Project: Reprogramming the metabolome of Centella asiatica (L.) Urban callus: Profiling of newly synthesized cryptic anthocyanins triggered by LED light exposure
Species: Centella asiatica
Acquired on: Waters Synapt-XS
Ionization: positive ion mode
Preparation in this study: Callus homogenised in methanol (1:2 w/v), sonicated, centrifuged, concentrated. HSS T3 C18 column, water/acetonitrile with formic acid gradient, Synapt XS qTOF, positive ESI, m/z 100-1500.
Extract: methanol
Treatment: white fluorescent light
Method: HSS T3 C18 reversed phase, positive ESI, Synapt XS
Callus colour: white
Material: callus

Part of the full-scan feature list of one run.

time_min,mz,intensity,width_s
10.26,195.083,4.4e2,2
10.26,186.072,3.0e2,3
10.26,934.405,3.8e2,2
10.26,482.159,3.7e2,3
10.26,935.424,2.0e2,3
10.27,354.311,2.6e2,4
10.27,587.192,2.2e2,3
10.27,425.145,2.1e2,2
10.27,319.109,3.1e2,3
10.27,401.195,2.9e2,4
10.28,181.068,2.0e2,2
10.28,639.190,4.2e2,3
10.28,499.173,3.5e2,2
10.28,916.409,3.1e2,3
10.28,684.319,2.2e2,4
10.29,689.271,4.0e2,3
10.29,916.436,3.9e2,2
10.29,749.358,2.4e2,1
10.30,354.319,3.1e2,9
10.30,527.223,2.4e2,3
10.30,548.161,3.5e2,2
10.30,639.175,3.2e2,1
10.30,639.205,2.4e2,1
10.30,689.293,2.3e2,3
10.31,718.315,6.8e2,3
10.31,689.261,2.8e2,2
10.31,194.133,2.2e2,2
10.31,916.420,3.0e2,2
10.31,719.346,2.1e2,2
10.31,720.340,2.0e2,3
10.32,280.123,2.1e2,4
10.32,419.204,2.4e2,4
10.32,620.252,2.3e2,2
10.32,548.679,2.1e2,2
10.32,718.359,2.0e2,2
10.33,280.126,2.8e2,2
10.33,619.258,4.1e2,3
10.33,535.159,3.2e2,11
10.33,200.007,2.6e2,7
10.33,355.184,2.0e2,2
10.33,659.248,1.9e2,3
10.34,748.345,5.4e2,2
10.34,194.136,2.1e2,7
10.35,566.171,1.9e2,1
10.35,303.115,3.1e2,2
10.35,319.110,4.6e2,3
10.35,195.083,2.8e2,2
10.36,224.147,3.3e2,13
10.36,521.152,2.5e2,2
10.36,500.184,2.2e2,2
10.37,916.414,3.5e2,2
10.37,187.147,2.2e2,2
10.37,224.150,3.5e2,7
10.37,569.217,3.0e2,2
10.37,719.317,2.1e2,2
10.38,718.326,4.5e2,3
10.38,627.225,4.5e2,2
10.38,622.269,4.3e2,2
10.38,589.231,2.1e2,2
10.38,339.155,6.1e2,2
10.39,171.162,2.5e2,2
10.39,617.349,2.4e2,3
10.39,307.119,2.0e2,2
10.40,548.665,2.9e2,8
10.40,523.165,2.0e2,1
10.40,523.148,1.9e2,2
10.40,617.336,1.9e2,2
10.41,224.147,3.3e2,3
10.41,533.220,2.4e2,2
10.41,637.270,1.9e2,1
10.42,548.669,3.8e2,3
10.42,351.157,2.6e2,2
10.42,619.257,4.5e2,2
10.42,417.194,3.5e2,3
10.42,535.152,2.4e2,4
10.43,617.248,3.6e2,1
10.43,815.349,2.8e2,2
10.43,549.178,1.9e2,2
10.44,379.231,2.1e2,3
10.45,1250.431,2.8e2,3
10.45,444.302,3.0e2,2
10.45,1251.410,2.0e2,2
10.46,236.114,5.6e2,3
10.46,600.196,3.0e2,2
10.46,369.109,2.4e2,5
10.46,619.224,5.0e2,2
10.46,261.083,2.9e2,3
10.46,548.417,2.6e2,2
10.46,441.225,2.5e2,2
10.46,1250.474,2.3e2,3
10.46,371.179,2.0e2,3
10.46,424.128,3.8e2,2
10.46,1250.411,2.6e2,3
10.47,585.179,3.7e2,3
10.47,354.318,3.2e2,3
10.47,600.185,2.7e2,2
10.47,187.143,2.7e2,28
10.48,186.073,5.1e2,3
10.48,1255.369,3.9e2,4
10.48,1256.417,2.3e2,1
10.48,354.310,3.0e2,2
10.48,428.297,2.0e2,3
10.49,1255.412,3.3e2,4
10.49,509.143,2.3e2,3
10.49,640.182,1.9e2,3
10.50,535.159,3.8e2,4
10.51,436.250,2.9e2,2
10.51,640.191,2.0e2,3
10.51,398.211,3.0e2,2
10.51,419.212,2.4e2,4
10.51,280.123,2.5e2,3
10.52,199.200,2.2e2,8
10.53,354.318,3.2e2,3
10.53,635.244,2.6e2,2
10.53,527.216,5.2e2,2
10.54,522.264,3.0e2,3
10.54,527.225,5.9e2,3
10.54,455.270,2.6e2,2
10.54,475.182,2.4e2,2
10.54,183.095,4.6e2,2
10.55,555.186,2.0e2,3
10.55,194.136,1.9e2,5
10.56,371.183,2.3e2,1
10.57,163.054,6.5e2,3
10.57,181.066,2.5e2,2
10.57,535.152,2.7e2,3
10.57,1169.367,3.4e2,2
10.57,280.128,2.3e2,1
10.57,1169.316,2.2e2,2
10.57,608.155,1.9e2,3
10.58,607.161,5.8e2,3
10.58,580.387,3.8e2,3
10.58,219.118,3.0e2,2
10.58,1169.333,2.4e2,3
10.58,1191.309,1.9e2,3
10.59,423.126,2.7e2,5
10.59,313.136,2.1e2,2
10.59,357.129,6.4e2,2
10.59,321.105,3.2e2,2
10.60,914.403,2.2e2,4
10.60,592.445,2.6e2,3
10.61,597.407,2.2e2,3
10.61,914.384,2.0e2,2
10.62,446.312,2.8e2,2
10.63,200.008,2.6e2,21
10.63,199.197,2.1e2,2
10.63,354.316,3.0e2,5
10.64,187.143,2.4e2,12
10.64,885.369,2.0e2,5
10.64,194.137,1.9e2,3
10.65,535.157,2.6e2,7
10.66,437.147,4.6e2,3
10.66,527.211,2.6e2,2
10.67,177.072,3.8e2,3
10.67,545.218,4.6e2,3
10.67,527.199,2.3e2,2
10.67,631.223,4.5e2,3
10.67,515.201,1.9e2,1
10.68,247.189,6.2e2,34
10.69,194.133,2.1e2,5
10.70,481.168,2.6e2,2
10.71,479.144,3.2e2,2
10.72,273.137,2.3e2,2
10.72,249.082,2.2e2,2
10.72,395.167,6.6e2,1
10.72,497.154,4.0e2,2
10.72,497.173,3.4e2,1
10.72,479.149,3.1e2,3
10.72,321.107,2.2e2,3
10.72,295.245,2.2e2,1
10.72,290.113,5.3e2,2
10.72,474.244,2.7e2,2
10.72,447.320,2.0e2,2
10.73,847.343,2.1e2,2
10.73,359.151,2.0e2,1
10.73,446.325,4.8e2,2
10.73,207.141,4.0e2,2
10.73,468.297,3.2e2,1
10.73,267.097,2.1e2,1
10.73,446.312,5.5e2,3
10.74,468.304,2.4e2,1
10.75,636.477,2.8e2,2
10.75,641.431,2.0e2,2
10.75,280.122,2.3e2,3
10.75,555.177,2.2e2,2
10.75,303.075,2.2e2,3
10.77,599.323,2.4e2,3
10.77,435.173,5.2e2,2
10.78,187.145,2.8e2,4
10.78,199.197,2.4e2,7
10.79,194.137,2.3e2,7
10.80,615.320,3.6e2,3
10.80,601.339,3.0e2,2
10.80,636.469,2.3e2,3
10.80,561.338,1.9e2,3
10.80,309.236,2.9e2,3
10.80,207.143,1.9e2,5
10.81,351.119,4.2e2,2
10.81,325.135,4.1e2,2
10.81,615.306,4.0e2,2
